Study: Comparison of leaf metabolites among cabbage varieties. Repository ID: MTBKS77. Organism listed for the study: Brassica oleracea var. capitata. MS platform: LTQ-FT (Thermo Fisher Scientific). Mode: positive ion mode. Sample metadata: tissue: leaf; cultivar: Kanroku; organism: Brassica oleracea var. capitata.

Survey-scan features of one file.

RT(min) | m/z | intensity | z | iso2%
42.50 | 835.519 | 9.7e3 | - | -
42.50 | 1219.779 | 9.6e3 | - | -
42.53 | 309.997 | 2.1e4 | - | -
42.53 | 224.186 | 1.0e4 | - | -
42.53 | 1146.755 | 9.0e3 | - | -
42.53 | 726.391 | 8.8e3 | - | -
42.56 | 697.480 | 1.7e4 | - | -
42.59 | 629.381 | 2.0e4 | - | -
42.59 | 669.449 | 1.1e4 | - | -
42.59 | 1020.612 | 8.2e3 | - | -
42.62 | 382.029 | 2.8e4 | - | -
42.65 | 540.593 | 1.6e4 | - | -
42.65 | 391.284 | 1.1e4 | - | -
42.65 | 540.957 | 7.8e3 | - | -
42.65 | 609.239 | 7.2e3 | - | -
42.65 | 1140.569 | 6.1e3 | - | -
42.68 | 338.341 | 3.5e4 | - | -
42.68 | 540.604 | 1.2e4 | - | -
42.68 | 739.455 | 6.8e3 | - | -
42.71 | 380.039 | 2.0e4 | - | -
42.71 | 711.487 | 1.1e4 | - | -
42.74 | 1120.655 | 1.0e4 | - | -
42.77 | 339.345 | 1.6e4 | - | -
42.77 | 834.504 | 1.1e4 | - | -
42.77 | 389.112 | 9.1e3 | - | -
42.77 | 579.364 | 7.1e3 | - | -
42.80 | 724.491 | 4.6e4 | - | -
42.80 | 541.281 | 3.7e4 | - | -
42.80 | 308.000 | 2.7e4 | - | -
42.80 | 612.208 | 1.3e4 | - | -
42.80 | 223.540 | 1.1e4 | - | -
42.80 | 379.044 | 1.0e4 | - | -
42.83 | 378.018 | 1.3e4 | - | -
42.83 | 810.939 | 1.2e4 | - | -
42.83 | 709.467 | 8.8e3 | - | -
42.86 | 696.468 | 1.7e4 | - | -
42.86 | 706.452 | 9.8e3 | - | -
42.89 | 345.282 | 1.5e4 | - | -
42.89 | 376.021 | 9.7e3 | - | -
42.89 | 726.378 | 9.2e3 | - | -
42.92 | 522.355 | 3.7e4 | - | -
42.92 | 693.449 | 2.9e4 | - | -
42.95 | 266.232 | 2.9e4 | - | -
42.95 | 915.604 | 1.6e4 | - | -
42.95 | 327.271 | 1.6e4 | - | -
42.95 | 377.046 | 1.2e4 | - | -
42.95 | 1125.608 | 1.2e4 | - | -
42.98 | 308.000 | 2.5e4 | - | -
42.98 | 730.438 | 2.2e4 | - | -
42.98 | 1219.778 | 1.2e4 | - | -
43.01 | 1123.717 | 2.5e4 | - | -
43.01 | 198.185 | 1.1e4 | - | -
43.01 | 609.237 | 1.0e4 | - | -
43.01 | 540.622 | 8.8e3 | - | -
43.01 | 810.454 | 8.6e3 | - | -
43.04 | 541.615 | 1.2e4 | - | -
43.04 | 378.018 | 1.1e4 | - | -
43.04 | 537.149 | 9.0e3 | - | -
43.07 | 835.519 | 1.4e4 | - | -
43.07 | 376.021 | 9.9e3 | - | -
43.07 | 1118.792 | 6.3e3 | - | -
43.10 | 695.465 | 3.1e4 | - | -
43.10 | 338.341 | 2.4e4 | - | -
43.10 | 545.944 | 1.4e4 | - | -
43.10 | 249.206 | 1.3e4 | - | -
43.10 | 835.489 | 6.3e3 | - | -
43.13 | 341.250 | 9.4e3 | - | -
43.13 | 379.044 | 8.7e3 | - | -
43.16 | 253.086 | 2.0e4 | - | -
43.16 | 836.538 | 1.3e4 | - | -
43.16 | 1146.755 | 1.1e4 | - | -
43.16 | 1103.622 | 7.4e3 | - | -
43.19 | 382.029 | 3.3e4 | - | -
43.22 | 308.000 | 2.5e4 | - | -
43.22 | 701.475 | 1.4e4 | - | -
43.22 | 1101.769 | 1.0e4 | - | -
43.22 | 1125.728 | 8.4e3 | - | -
43.25 | 707.481 | 6.4e3 | - | -
43.28 | 327.271 | 1.9e4 | - | -
43.28 | 610.274 | 1.7e4 | - | -
43.28 | 709.447 | 1.7e4 | - | -
43.28 | 1139.577 | 9.2e3 | 1 | -
43.31 | 223.539 | 1.2e4 | - | -
43.31 | 932.609 | 9.8e3 | - | -
43.31 | 610.306 | 9.8e3 | - | -
43.31 | 715.454 | 8.9e3 | - | -
43.31 | 932.574 | 8.5e3 | - | -
43.34 | 850.545 | 2.6e4 | 1 | -
43.34 | 249.206 | 1.7e4 | - | -
43.34 | 683.464 | 1.1e4 | - | -
43.34 | 835.519 | 1.0e4 | - | -
43.37 | 810.341 | 6.2e3 | - | -
43.40 | 309.997 | 2.1e4 | - | -
43.43 | 266.232 | 3.1e4 | - | -
43.43 | 833.472 | 1.5e4 | - | -
43.43 | 726.377 | 9.3e3 | - | -
43.43 | 834.909 | 7.6e3 | - | -
43.46 | 671.464 | 1.7e4 | - | -
43.46 | 707.433 | 1.3e4 | - | -
43.46 | 540.593 | 9.8e3 | 3 | -
